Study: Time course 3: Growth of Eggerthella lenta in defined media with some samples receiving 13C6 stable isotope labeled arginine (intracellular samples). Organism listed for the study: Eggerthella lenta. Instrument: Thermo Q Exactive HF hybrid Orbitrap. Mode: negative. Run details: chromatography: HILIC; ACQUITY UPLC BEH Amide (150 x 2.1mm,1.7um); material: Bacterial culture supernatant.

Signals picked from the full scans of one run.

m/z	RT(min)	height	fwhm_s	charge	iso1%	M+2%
251.9192	5.04	4.5e4	34	-	-	-
181.0256	5.04	2.5e4	4	-	-	-
146.9066	5.04	1.9e4	22	-	-	-
288.8852	5.04	1.4e4	37	-	-	-
193.0701	5.04	1.3e4	25	-	-	-
124.9840	5.05	6.1e4	13	-	-	-
112.9638	5.05	2.4e4	13	-	-	-
212.0195	5.05	2.4e4	25	-	-	-
189.8103	5.05	1.4e4	33	-	-	-
205.8399	5.08	1.7e4	13	-	-	-
193.9394	5.08	1.4e4	5	-	-	-
210.9297	5.09	2.7e4	5	-	-	-
347.9485	5.09	2.1e4	7	-	-	-
102.9488	5.10	2.1e5	27	-	-	-
89.0245	5.10	1.7e5	9	-	-	-
295.0309	5.10	9.6e4	7	1	10	-
255.8956	5.10	6.3e4	7	-	-	-
248.9339	5.10	5.9e4	6	-	-	-
176.9492	5.10	5.7e4	6	-	-	-
90.9881	5.10	5.3e4	3	-	-	-
282.9145	5.10	5.3e4	7	-	-	-
183.9106	5.10	4.1e4	5	-	-	-
228.8765	5.10	3.0e4	8	-	-	-
187.8141	5.10	2.7e4	11	-	-	-
156.8916	5.10	2.6e4	5	-	-	-
265.9244	5.10	2.6e4	6	-	-	-
257.8926	5.10	2.4e4	7	-	-	-
238.9052	5.10	2.0e4	6	-	-	-
337.9199	5.10	2.0e4	5	-	-	-
189.8104	5.10	1.8e4	11	-	-	-
185.9077	5.10	1.6e4	5	-	-	-
230.8737	5.10	1.5e4	7	-	-	-
316.9216	5.10	1.4e4	6	-	-	-
214.8682	5.10	1.3e4	13	-	-	-
111.0201	5.12	1.9e5	9	-	-	-
116.9286	5.12	1.9e5	12	-	-	-
269.8854	5.12	1.2e5	52	-	-	-
102.0197	5.12	1.0e5	94	-	-	-
271.8823	5.12	7.0e4	40	-	-	-
135.0107	5.12	5.7e4	39	-	-	-
91.0204	5.12	4.8e4	8	-	-	-
61.9977	5.12	3.9e4	8	-	-	-
364.9388	5.12	2.2e4	6	-	-	-
188.8877	5.12	1.8e4	52	-	-	-
233.1548	5.12	1.7e4	22	-	-	-
110.0248	5.12	1.4e4	43	-	-	-
132.9594	5.12	1.3e4	5	-	-	-
187.9064	5.13	2.1e4	7	-	-	-
214.9354	5.13	1.6e4	8	-	-	-
187.8710	5.13	1.4e4	21	-	-	-
118.0510	5.14	1.3e5	12	-	-	-
124.9840	5.14	9.0e4	9	-	-	-
87.0088	5.15	1.4e5	11	-	-	-
99.0088	5.15	5.8e4	11	-	-	-
187.8559	5.15	3.1e4	4	-	-	-
85.0296	5.15	1.4e4	27	-	-	-
306.0163	5.15	1.3e4	37	-	-	-
287.9477	5.15	1.3e4	41	-	-	-
140.9861	5.16	5.2e4	5	-	-	-
251.0787	5.16	2.0e4	4	-	-	-
471.3269	5.16	1.6e4	11	-	-	-
255.0190	5.18	5.2e4	30	-	-	-
279.9142	5.18	5.1e4	61	-	-	-
214.9380	5.18	1.8e4	33	-	-	-
188.0930	5.19	1.9e4	7	-	-	-
172.9915	5.19	1.6e4	4	-	-	-
206.9219	5.19	1.4e4	45	-	-	-
91.0081	5.20	1.6e4	7	-	-	-
187.8167	5.20	1.5e4	6	-	-	-
212.0869	5.20	1.5e4	7	-	-	-
195.8946	5.20	1.4e4	79	-	-	-
305.0129	5.22	1.4e5	30	-	-	-
142.9986	5.22	5.9e4	34	-	-	-
276.0363	5.22	2.7e4	25	-	-	-
385.8449	5.22	2.0e4	7	-	-	-
256.0200	5.22	1.7e4	23	-	-	-
91.0194	5.23	5.7e4	11	-	-	-
353.8491	5.24	2.5e4	22	-	-	-
191.0198	5.24	2.0e4	27	-	-	-
130.0510	5.25	1.5e5	15	-	-	-
236.0050	5.25	6.5e4	30	-	-	-
111.0088	5.25	2.8e4	15	-	-	-
281.9113	5.25	1.9e4	24	-	-	-
100.0228	5.25	1.8e4	45	-	-	-
335.8623	5.25	1.7e4	19	-	-	-
71.0139	5.25	1.5e4	30	-	-	-
334.8639	5.25	1.5e4	71	-	-	-
226.9966	5.26	2.4e5	26	1	7	32
111.0201	5.26	1.8e5	7	-	-	-
89.0245	5.26	1.5e5	4	-	-	-
119.0350	5.26	1.2e5	10	-	-	-
173.0092	5.26	6.2e4	26	-	-	-
91.0057	5.26	6.0e4	4	-	-	-
90.9873	5.26	5.3e4	5	-	-	-
219.0148	5.26	1.7e4	21	-	-	-
116.9957	5.26	1.4e4	38	-	-	-
237.0253	5.29	2.9e4	28	-	-	-
116.9286	5.32	1.7e5	11	-	-	-
91.0197	5.33	5.5e4	9	-	-	-
146.9713	5.33	1.7e4	8	-	-	-
197.8899	5.34	2.0e5	83	-	-	-
188.0024	5.34	1.4e4	24	-	-	-
301.9430	5.34	1.3e4	10	-	-	-
293.0129	5.37	2.8e4	41	-	-	-
146.9700	5.37	1.9e4	8	-	-	-
214.9966	5.38	3.0e4	62	-	-	-
114.0561	5.38	3.0e4	92	-	-	-
89.0245	5.39	1.6e5	20	-	-	-
124.9840	5.39	1.0e5	11	-	-	-
224.0049	5.39	4.5e4	46	-	-	-
203.1039	5.39	3.2e4	67	-	-	-
141.0306	5.39	2.9e4	61	-	-	-
186.8643	5.39	2.5e4	29	-	-	-
161.0457	5.39	1.9e4	102	-	-	-
144.0125	5.39	1.8e4	49	-	-	-
130.0510	5.40	1.6e5	30	-	-	-
98.0248	5.40	9.7e4	71	-	-	-
145.0255	5.40	7.8e4	4	-	-	-
242.0156	5.40	7.5e4	45	-	-	-
199.8870	5.40	6.0e4	83	-	-	-
161.0092	5.40	2.5e4	43	-	-	-
214.8208	5.40	1.7e4	46	-	-	-
146.9415	5.40	1.7e4	11	-	-	-
482.7902	5.40	1.5e4	55	-	-	-
271.9215	5.40	1.4e4	44	-	-	-
187.8513	5.40	1.4e4	5	-	-	-
61.9975	5.44	4.3e4	4	-	-	-
190.8825	5.44	1.4e4	16	-	-	-
91.0204	5.46	4.3e4	5	-	-	-
205.9944	5.46	1.9e4	32	-	-	-
124.9840	5.47	1.2e5	7	-	-	-
90.9875	5.47	5.4e4	18	-	-	-
61.9797	5.47	4.2e4	11	-	-	-
187.8155	5.47	2.4e4	10	-	-	-
155.8971	5.47	2.1e4	24	-	-	-
112.9645	5.47	1.8e4	21	-	-	-
91.0082	5.49	1.9e4	4	-	-	-
191.9285	5.51	2.1e4	36	-	-	-
61.9968	5.52	3.3e4	5	-	-	-
309.1017	5.53	2.4e5	4	1	11	-
212.0175	5.53	2.3e4	45	-	-	-
187.8509	5.55	1.4e4	8	-	-	-
105.9895	5.56	1.9e5	5	-	-	-
124.9840	5.56	1.2e5	3	-	-	-
112.9884	5.56	2.6e4	3	-	-	-
187.8159	5.56	2.6e4	11	-	-	-
326.8304	5.56	2.4e4	53	-	-	-
111.0201	5.57	1.6e5	3	-	-	-
194.0459	5.57	3.4e4	5	-	-	-
61.9971	5.58	4.7e4	14	-	-	-
146.0282	5.58	2.0e4	22	-	-	-
150.0562	5.58	1.4e4	5	-	-	-
146.9983	5.58	1.3e4	21	-	-	-
105.9895	5.60	2.0e5	3	-	-	-
116.9287	5.60	1.8e5	8	-	-	-
153.9000	5.60	5.3e4	83	-	-	-
91.0004	5.60	2.5e4	15	-	-	-
187.8536	5.60	1.4e4	5	-	-	-
111.0201	5.63	1.9e5	6	-	-	-
187.9104	5.63	2.4e4	18	-	-	-
116.0718	5.65	1.2e5	33	-	-	-
146.9719	5.65	1.8e4	23	-	-	-
146.9986	5.65	1.6e4	12	-	-	-
236.9010	5.65	1.5e4	43	-	-	-
105.9895	5.66	1.8e5	5	-	-	-
89.0245	5.66	1.5e5	19	-	-	-
102.0197	5.66	1.2e5	64	-	-	-
179.9028	5.66	1.5e4	55	-	-	-
116.9286	5.67	1.8e5	8	-	-	-
193.0701	5.67	1.6e4	85	-	-	-
204.0702	5.67	1.5e4	8	-	-	-
112.9647	5.69	1.3e4	5	-	-	-
112.9881	5.70	2.4e4	5	-	-	-
167.8890	5.70	1.7e4	30	-	-	-
140.9862	5.71	6.5e4	31	-	-	-
192.9109	5.71	2.1e4	47	-	-	-
143.0544	5.71	1.8e4	16	-	-	-
197.9632	5.72	4.4e4	76	-	-	-
116.9286	5.75	1.8e5	5	-	-	-
116.0717	5.75	1.1e5	5	-	-	-
129.9758	5.75	6.2e4	38	-	-	-
190.8816	5.75	1.7e4	9	-	-	-
118.0510	5.76	1.6e5	47	-	-	-
148.0438	5.76	5.9e4	17	-	-	-
90.9879	5.76	5.6e4	11	-	-	-
129.0387	5.76	4.8e4	98	-	-	-
84.0092	5.76	4.7e4	64	-	-	-
160.8056	5.76	1.3e4	16	-	-	-
191.0497	5.77	2.9e4	5	-	-	-
387.8427	5.77	1.5e4	26	-	-	-
165.8919	5.80	2.2e4	49	-	-	-
150.0561	5.81	4.9e4	4	-	-	-
189.8109	5.81	1.6e4	19	-	-	-
90.9881	5.84	5.6e4	10	-	-	-
116.9286	5.85	1.6e5	5	-	-	-
91.0082	5.85	2.3e4	3	-	-	-
207.0512	5.85	1.8e4	20	-	-	-
146.9687	5.85	1.7e4	18	-	-	-
146.9414	5.85	1.3e4	47	-	-	-
94.9808	5.86	1.1e5	5	-	-	-
403.8318	5.86	1.6e4	55	-	-	-
124.9840	5.87	1.4e5	18	-	-	-
272.0891	5.91	6.6e4	3	-	-	-
226.0834	5.91	2.0e4	4	-	-	-
262.0602	5.91	1.3e4	3	-	-	-
105.9895	5.92	1.7e5	15	-	-	-
189.9084	5.92	1.4e4	9	-	-	-
116.0717	5.94	1.1e5	9	-	-	-
111.0201	5.95	1.8e5	23	-	-	-
130.0510	5.95	1.5e5	14	-	-	-
90.9873	5.95	5.2e4	11	-	-	-
119.0170	5.95	2.1e4	67	-	-	-
112.9888	5.95	1.8e4	4	-	-	-
240.9111	5.96	6.3e4	103	-	-	-
264.9475	5.96	2.8e4	66	-	-	-
188.8616	5.97	5.6e4	74	-	-	-
187.8710	5.97	1.8e4	46	-	-	-
212.0872	5.97	1.3e4	5	-	-	-
116.9286	5.99	1.8e5	8	-	-	-
130.0874	6.00	2.3e5	55	-	-	-
89.0245	6.00	1.3e5	11	-	-	-
187.8132	6.05	2.7e4	37	-	-	-
200.0025	6.05	1.5e4	4	-	-	-
162.8026	6.06	1.6e4	11	-	-	-
100.9052	6.08	1.3e4	4	-	-	-
91.0204	6.09	4.2e4	8	1	14	-
190.8587	6.09	3.2e4	77	-	-	-
187.9105	6.09	2.2e4	8	-	-	-
162.8789	6.09	1.5e4	8	-	-	-
160.8812	6.09	1.5e4	8	-	-	-
189.9083	6.09	1.4e4	8	-	-	-
105.9895	6.10	1.7e5	21	-	-	-
190.9762	6.10	1.4e4	45	-	-	-
191.8552	6.11	2.3e5	82	-	-	-
185.8658	6.11	1.4e5	77	-	-	-
130.0510	6.11	1.3e5	4	-	-	-
166.8333	6.11	4.6e4	30	-	-	-
101.9809	6.11	2.6e4	47	-	-	-
91.0004	6.11	2.3e4	11	-	-	-
112.9892	6.11	2.0e4	4	-	-	-
112.9646	6.11	1.6e4	7	-	-	-
160.8063	6.11	1.6e4	10	-	-	-
364.8727	6.11	1.4e4	29	-	-	-
141.8681	6.13	2.1e5	84	1	3	60
160.8788	6.13	2.2e4	26	-	-	-
170.9969	6.13	2.2e4	4	-	-	-
342.8777	6.14	1.3e4	31	-	-	-
116.0718	6.16	1.1e5	40	-	-	-
219.0777	6.16	6.0e4	4	-	-	-
111.0201	6.18	1.8e5	14	-	-	-
140.9862	6.18	7.3e4	45	-	-	-
240.0588	6.18	6.4e4	3	-	-	-
90.9880	6.18	5.7e4	11	-	-	-
323.0888	6.18	2.9e4	5	-	-	-
291.0561	6.18	2.9e4	3	-	-	-
146.9327	6.18	1.8e4	53	-	-	-
330.0695	6.19	1.2e5	4	1	10	-
165.0226	6.19	9.3e4	69	-	-	-
175.9813	6.19	5.9e4	65	-	-	-
335.0613	6.19	3.5e4	4	-	-	-
305.0473	6.19	1.6e4	3	-	-	-
191.0198	6.19	1.4e4	8	-	-	-
184.0324	6.20	1.8e5	3	-	-	-
279.0576	6.20	1.4e5	3	-	-	-
89.0245	6.20	1.3e5	21	1	6	-
157.0134	6.20	1.1e5	3	-	-	-
306.0766	6.20	8.6e4	3	-	-	-
252.0387	6.20	7.6e4	3	-	-	-
254.0356	6.20	5.5e4	3	-	-	-
303.0505	6.20	5.0e4	4	-	-	-
281.0547	6.20	4.5e4	3	-	-	-
413.0042	6.20	3.5e4	4	-	-	-
97.9651	6.20	3.4e4	5	-	-	-
159.0106	6.20	3.3e4	3	-	-	-
129.9944	6.20	3.0e4	3	-	-	-
80.9749	6.20	2.8e4	5	-	-	-
225.0196	6.20	2.6e4	3	-	-	-
147.0048	6.20	1.8e4	4	-	-	-
116.9286	6.22	1.4e5	3	-	-	-
91.0002	6.22	1.9e4	6	-	-	-
205.0984	6.25	2.7e4	4	-	-	-
200.0235	6.25	1.6e4	19	-	-	-
219.0776	6.27	6.9e4	4	-	-	-
91.0054	6.27	4.1e4	9	-	-	-
90.9878	6.28	5.2e4	5	-	-	-
148.9702	6.28	1.6e4	23	-	-	-
187.8500	6.28	1.5e4	4	-	-	-
187.8129	6.29	4.2e4	10	-	-	-
212.0197	6.29	2.1e4	18	-	-	-
472.8343	6.33	1.7e4	21	-	-	-
486.7666	6.33	1.5e4	23	-	-	-
130.0510	6.34	1.3e5	11	-	-	-
61.9970	6.34	4.7e4	14	-	-	-
168.9811	6.34	1.9e4	32	-	-	-
273.8914	6.34	1.5e4	30	-	-	-
105.9895	6.36	1.7e5	16	-	-	-
129.9758	6.36	7.6e4	44	-	-	-
384.8464	6.36	1.6e4	16	-	-	-
134.8940	6.36	1.4e4	29	-	-	-
326.9036	6.38	4.1e4	30	-	-	-
171.1141	6.38	3.4e4	4	-	-	-
91.0067	6.38	2.9e4	12	-	-	-
189.8090	6.39	2.5e4	6	-	-	-
104.9539	6.39	2.3e4	25	-	-	-
118.0510	6.40	1.7e5	13	-	-	-
102.9569	6.40	5.4e4	41	-	-	-
408.8236	6.40	4.5e4	44	-	-	-
170.8842	6.40	2.8e4	18	-	-	-
122.9756	6.40	2.8e4	32	-	-	-
142.9818	6.40	1.8e4	34	-	-	-
196.8944	6.40	1.8e4	25	-	-	-
212.0208	6.40	1.5e4	7	-	-	-
258.9160	6.42	9.4e4	76	-	-	-
182.8967	6.42	7.2e4	69	-	-	-
124.9840	6.42	3.6e4	8	-	-	-
91.0070	6.42	2.3e4	12	-	-	-
180.9732	6.42	1.9e4	21	-	-	-
240.8556	6.42	1.7e4	10	-	-	-
208.9348	6.42	1.6e4	25	-	-	-
160.8343	6.43	1.9e4	7	-	-	-
162.8312	6.43	1.8e4	12	-	-	-
162.8785	6.44	3.3e4	6	-	-	-
173.0043	6.44	3.1e4	48	-	-	-
398.7948	6.44	2.4e4	23	-	-	-
188.8948	6.44	1.6e4	11	-	-	-
164.9570	6.44	1.4e4	16	-	-	-
175.0013	6.44	1.3e4	19	-	-	-
168.8871	6.45	8.6e4	19	-	-	-
376.8128	6.45	4.8e4	39	-	-	-
174.8650	6.45	2.9e4	20	-	-	-
266.0898	6.45	2.5e4	3	-	-	-
172.9580	6.45	2.4e4	24	-	-	-
212.1336	6.45	1.9e4	19	-	-	-
113.0079	6.45	1.7e4	12	-	-	-
134.8942	6.45	1.4e4	8	-	-	-
392.1621	6.47	1.5e4	3	-	-	-
136.9098	6.48	9.3e4	77	-	-	-
174.9562	6.48	2.6e4	80	-	-	-
187.8512	6.48	2.5e4	15	-	-	-
331.9328	6.48	2.4e4	10	-	-	-
404.8469	6.48	1.5e4	15	-	-	-
146.9331	6.48	1.4e4	11	-	-	-
180.8998	6.49	2.1e5	73	-	-	-
241.8992	6.49	1.0e5	19	-	-	-
212.8849	6.49	5.8e4	19	-	-	-
61.9973	6.49	4.2e4	15	-	-	-
187.8121	6.49	3.6e4	7	-	-	-
138.9069	6.49	3.4e4	37	-	-	-
330.0470	6.49	3.2e4	11	-	-	-
378.8106	6.49	1.9e4	32	-	-	-
316.8748	6.49	1.9e4	24	-	-	-
130.8752	6.49	1.7e4	18	-	-	-
213.8840	6.49	1.4e4	14	-	-	-
190.8587	6.50	5.1e4	19	1	23	-
187.9070	6.50	4.2e4	7	-	-	-
340.8360	6.50	4.1e4	85	-	-	-
98.9069	6.50	3.9e4	30	-	-	-
248.8873	6.50	3.6e4	24	-	-	-
186.8977	6.50	3.2e4	19	-	-	-
189.9050	6.50	2.7e4	10	-	-	-
92.9200	6.50	2.5e4	36	-	-	-
281.9501	6.50	1.4e4	8	-	-	-
118.0510	6.52	1.2e5	3	-	-	-
138.8602	6.52	4.4e4	64	-	-	-
386.8416	6.53	9.8e4	85	-	-	-
335.8913	6.53	6.8e4	14	-	-	-
385.8738	6.53	2.8e4	24	-	-	-
388.8419	6.53	1.8e4	85	-	-	-
325.8625	6.54	7.2e4	11	-	-	-
290.0337	6.54	4.4e4	2	-	-	-
123.9020	6.54	3.9e4	22	-	-	-
330.8073	6.54	2.5e4	68	-	-	-
275.8800	6.54	2.2e4	11	-	-	-
229.8744	6.54	2.0e4	11	-	-	-
143.8652	6.55	2.4e5	19	-	-	-
126.8810	6.55	2.1e5	21	-	-	-
172.8679	6.55	1.8e5	21	-	-	-
128.8781	6.55	1.0e5	22	-	-	-
145.8623	6.55	4.0e4	16	-	-	-
139.8729	6.55	2.7e4	19	-	-	-
267.8482	6.57	2.0e5	4	-	-	-
160.8803	6.57	1.6e5	3	-	-	-
119.9470	6.57	1.1e5	41	-	-	-
121.9441	6.57	3.4e4	16	-	-	-
179.8406	6.57	2.4e5	2	-	-	-
181.8376	6.57	2.2e5	2	-	-	-
217.8656	6.57	2.0e5	3	-	-	-
221.9029	6.57	1.4e5	9	-	-	-
162.8781	6.57	1.3e5	3	-	-	-
208.8370	6.57	8.4e4	4	-	-	-
96.9222	6.57	7.0e4	2	-	-	-
154.9284	6.57	6.1e4	2	-	-	-
197.7974	6.58	2.3e5	5	-	-	-
163.8470	6.58	2.2e5	4	-	-	-
203.8444	6.58	1.9e5	3	-	-	-
118.0510	6.58	1.6e5	21	-	-	-
159.8453	6.58	1.3e5	3	-	-	-
108.9020	6.58	8.8e4	2	-	-	-
140.9862	6.58	7.7e4	10	-	-	-
276.0186	6.58	5.1e4	3	-	-	-
